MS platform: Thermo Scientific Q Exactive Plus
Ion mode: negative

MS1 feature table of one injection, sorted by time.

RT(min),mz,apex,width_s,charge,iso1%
9.24,624.251,1.0e5,3,1,28
9.24,503.280,9.1e4,3,1,28
9.24,350.013,3.1e5,6,1,13
9.24,464.099,3.0e5,4,1,26
9.26,146.966,6.4e5,15,-,-
9.26,727.377,1.7e5,10,1,30
9.26,445.191,1.0e5,4,1,23
9.26,427.180,9.5e4,4,1,27
9.27,393.196,4.4e5,4,1,19
9.27,431.211,2.1e5,4,1,22
9.28,116.929,4.9e5,6,-,-
9.28,373.130,1.3e5,3,1,20
9.28,453.286,1.3e5,3,1,27
9.29,364.141,9.2e5,3,1,18
9.29,347.151,6.4e5,3,1,20
9.29,386.161,2.7e5,3,1,24
9.29,337.122,8.7e4,4,1,21
9.31,317.197,2.8e5,4,1,15
9.31,129.976,8.4e4,104,-,-
9.32,426.214,1.8e5,4,1,22
9.34,303.218,2.6e5,4,1,17
9.34,269.176,2.1e5,4,1,16
9.34,1015.594,1.3e5,3,1,48
9.35,605.282,2.6e5,3,1,31
9.35,661.289,1.2e5,3,1,31
9.35,101.981,1.1e5,54,-,-
9.37,116.929,4.7e5,5,-,-
9.37,257.082,1.3e5,4,1,16
9.37,603.283,8.4e4,4,1,41
9.40,651.288,8.6e5,3,-,-
9.40,575.235,1.6e5,3,1,36
9.40,668.278,9.4e4,3,1,34
9.41,431.211,2.1e5,3,1,25
9.43,385.093,1.0e5,3,1,20
9.43,445.190,3.5e5,3,1,24
9.45,1059.621,1.6e5,3,1,52
9.46,239.093,6.4e5,3,1,13
9.46,116.929,4.9e5,4,-,-
9.46,393.196,4.7e5,4,1,19
9.46,234.114,4.0e5,4,1,15
9.46,261.075,1.5e5,4,1,12
9.46,565.323,1.0e5,4,1,30
9.46,503.233,9.1e4,3,1,26
9.46,665.267,8.7e4,7,1,29
9.48,91.004,2.0e5,517,-,-
9.49,674.320,1.7e5,4,1,39
9.49,674.281,1.4e5,6,1,33
9.49,451.154,9.3e4,3,1,20
9.50,652.299,1.0e6,4,1,37
9.50,1179.637,7.9e5,3,1,79
9.50,611.285,4.4e5,5,1,35
9.50,467.265,2.3e5,3,1,26
9.50,689.228,2.0e5,4,1,47
9.50,657.291,1.9e5,4,1,36
9.50,625.280,1.7e5,4,1,44
9.50,421.260,1.6e5,3,1,29
9.50,359.208,1.2e5,4,1,17
9.50,734.225,1.1e5,4,1,37
9.50,116.928,4.7e5,2,-,-
9.50,649.308,2.8e5,3,1,34
9.50,315.128,1.7e5,22,2,32
9.51,527.323,8.7e4,6,1,31
9.53,116.929,4.8e5,18,-,-
9.53,345.135,2.5e5,3,1,20
9.53,567.318,1.4e5,3,1,37
9.54,695.314,7.7e5,3,1,36
9.54,712.304,8.8e4,4,1,41
9.55,272.093,4.0e5,3,1,16
9.55,1103.629,1.4e5,3,1,52
9.56,619.261,1.3e5,6,1,35
9.56,349.202,9.2e4,4,1,21
9.60,565.323,1.5e5,3,1,31
9.63,301.036,2.3e5,4,1,15
9.63,289.156,1.5e5,4,1,17
9.63,431.212,1.2e5,5,1,25
9.63,499.328,2.2e5,3,1,30
9.63,693.334,1.9e5,3,1,37
9.63,453.286,1.5e5,6,1,28
9.63,529.339,1.2e5,3,1,28
9.65,429.195,3.3e5,4,1,24
9.65,1147.656,1.5e5,3,1,58
9.65,511.328,8.8e4,4,1,34
9.65,413.255,8.7e4,3,1,24
9.65,451.155,8.6e4,4,1,26
9.65,303.218,5.5e5,5,1,19
9.65,415.180,2.7e5,4,1,23
9.67,413.201,8.9e4,4,1,22
9.68,739.340,6.8e5,4,1,38
9.68,313.109,2.0e5,4,1,18
9.69,229.145,1.0e5,4,1,13
9.69,245.140,9.0e4,4,1,12
9.69,515.269,6.6e5,3,1,33
9.69,536.323,4.4e5,4,1,32
9.70,663.287,1.2e5,3,1,33
9.71,369.174,3.1e5,4,1,20
9.71,301.202,2.7e5,4,1,16
9.73,508.329,1.2e5,3,1,28
9.74,418.282,1.4e5,3,1,26
9.74,527.323,1.3e5,3,1,30
9.74,1191.683,1.1e5,3,1,57
9.76,146.966,6.1e5,5,-,-
9.76,653.339,3.2e5,12,1,32
9.76,289.156,2.1e5,4,1,16
9.76,737.361,1.7e5,3,1,41
9.76,382.224,1.0e5,4,1,18
9.77,273.171,2.7e5,4,1,14
9.77,335.162,9.8e4,4,1,23
9.77,271.155,9.7e4,4,1,14
9.78,307.073,1.3e5,4,1,19
9.79,567.300,1.5e5,5,1,34
9.80,513.344,1.9e5,3,1,32
9.81,783.389,5.9e5,3,1,40
9.81,453.286,2.3e5,6,-,-
9.81,565.323,1.8e5,10,-,-
9.83,464.302,6.5e5,3,1,30
9.83,452.302,1.4e5,3,1,20
9.83,499.328,1.2e5,3,1,29
9.83,707.314,1.0e5,5,1,39
9.83,327.218,9.4e4,7,1,18
9.83,545.279,1.3e5,4,1,27
9.84,445.190,2.5e5,5,1,25
9.84,485.222,1.4e5,5,1,29
9.84,413.255,1.3e5,3,1,23
9.85,112.986,1.1e6,150,-,-
9.85,407.281,4.0e5,3,1,24
9.85,466.199,2.4e5,3,1,26
9.87,413.201,3.2e5,3,1,24
9.88,478.318,3.0e5,3,1,31
9.88,781.410,1.5e5,3,1,42
9.90,469.281,9.5e5,3,1,27
9.90,423.276,4.7e5,3,1,27
9.92,146.966,5.9e5,8,-,-
9.92,827.416,5.5e5,4,1,39
9.92,468.214,2.6e5,3,1,28
9.92,359.172,1.1e5,4,1,16
9.92,492.279,9.8e4,3,1,34
9.95,751.362,9.1e4,3,1,37
9.97,544.340,1.8e5,3,1,35
9.99,146.966,6.5e5,3,-,-
9.99,429.196,1.3e5,4,1,24
9.99,825.437,1.1e5,4,1,46
10.00,451.270,8.9e5,4,1,29
10.00,565.323,2.8e5,5,1,31
10.00,405.265,1.4e5,4,1,27
10.00,309.135,8.7e4,4,1,18
10.01,89.024,1.1e6,3,-,-
10.01,443.175,2.6e5,4,1,23
10.01,569.334,1.1e5,3,1,36
10.01,210.114,1.1e5,4,1,10
10.01,466.199,8.4e4,4,1,24
10.02,411.239,1.6e5,3,1,23
10.02,223.098,1.1e5,3,1,13
10.03,871.469,4.9e5,3,1,45
10.03,616.331,2.8e5,3,1,27
10.03,599.342,2.4e5,3,1,35
10.03,397.169,2.1e5,4,1,22
10.03,589.313,1.7e5,3,1,30
10.03,553.337,9.9e4,3,1,30
10.04,415.216,8.9e4,3,1,23
10.04,273.171,8.9e4,3,1,15
10.04,202.051,8.6e4,6,1,14
10.04,513.344,2.6e5,6,1,30
10.04,421.260,9.3e4,4,1,25
10.05,535.376,1.7e5,3,1,34
10.06,468.214,2.9e5,3,1,27
10.06,795.389,8.5e4,3,1,42
10.08,315.051,9.1e4,4,-,-
10.08,487.238,8.9e5,4,1,29
10.08,423.276,9.2e4,4,-,-
10.09,869.490,1.1e5,3,1,45
10.11,273.077,1.0e5,4,-,-
10.12,492.333,1.7e5,3,1,34
10.12,429.195,1.2e5,7,-,-
10.12,807.496,1.1e5,3,1,65
10.13,443.257,8.7e5,3,1,25
10.13,915.498,5.1e5,4,1,41
10.13,90.621,2.8e5,3,-,-
10.13,507.205,1.7e5,4,1,36
10.13,90.733,1.4e5,2,-,-
10.13,97.440,1.3e5,4,-,-
10.13,331.213,1.0e5,3,-,-
10.13,932.489,9.0e4,4,1,49
10.14,116.929,7.4e5,20,-,-
10.14,837.598,6.5e5,3,1,50
10.14,492.258,5.1e5,3,1,26
10.14,552.203,3.1e5,4,-,-
10.14,393.195,2.4e5,4,1,23
10.14,514.279,2.1e5,3,1,19
10.14,868.530,2.0e5,3,1,62
10.14,553.209,1.8e5,4,1,27
10.14,84.009,1.2e5,4,-,-
10.14,90.620,1.1e5,3,-,-
10.14,543.255,9.4e4,5,1,32
10.14,101.821,8.9e4,3,-,-
10.15,146.966,1.1e6,12,-,-
10.15,91.004,1.9e5,191,-,-
10.15,565.322,1.6e5,4,1,27
10.15,536.323,1.4e5,2,1,32
10.15,259.155,1.2e5,3,-,-
10.16,409.190,1.0e5,9,1,20
